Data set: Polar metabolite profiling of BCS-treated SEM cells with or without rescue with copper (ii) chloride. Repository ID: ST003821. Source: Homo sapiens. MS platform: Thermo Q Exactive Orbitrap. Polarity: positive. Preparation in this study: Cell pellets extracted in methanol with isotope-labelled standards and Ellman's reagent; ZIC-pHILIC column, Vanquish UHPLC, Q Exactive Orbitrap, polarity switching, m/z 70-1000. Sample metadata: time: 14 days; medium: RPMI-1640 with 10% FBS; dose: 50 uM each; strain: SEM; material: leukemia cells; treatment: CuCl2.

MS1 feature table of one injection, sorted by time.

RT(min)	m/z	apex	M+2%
4.72	335.105	6.8e4	-
4.74	350.002	6.6e5	-
4.74	241.154	4.2e5	-
4.74	89.995	4.0e5	-
4.74	380.983	3.8e5	-
4.74	162.055	3.0e5	-
4.74	137.096	1.1e5	-
4.74	314.146	1.1e5	-
4.74	336.326	1.0e5	-
4.74	339.035	9.9e4	-
4.74	316.176	8.8e4	-
4.74	235.154	8.4e4	-
4.74	313.175	7.6e4	-
4.74	185.117	7.2e4	-
4.74	157.086	6.2e4	-
4.77	418.120	2.5e5	-
4.77	362.973	2.3e5	-
4.77	150.001	2.1e5	-
4.77	869.937	1.9e5	-
4.77	90.218	1.6e5	-
4.77	258.169	1.2e5	-
4.77	764.986	1.0e5	-
4.77	372.318	9.8e4	-
4.77	178.122	8.3e4	-
4.77	221.138	7.3e4	-
4.77	142.122	7.1e4	-
4.77	295.210	6.8e4	-
4.79	398.009	3.1e5	-
4.79	193.083	2.1e5	-
4.79	229.154	1.2e5	-
4.79	338.018	1.0e5	-
4.79	90.055	9.2e4	-
4.79	221.116	8.1e4	-
4.79	198.149	7.9e4	-
4.79	252.188	7.8e4	-
4.79	158.081	7.0e4	-
4.79	356.166	6.0e4	-
4.82	569.171	1.6e5	-
4.82	434.332	1.2e5	-
4.82	117.070	1.2e5	-
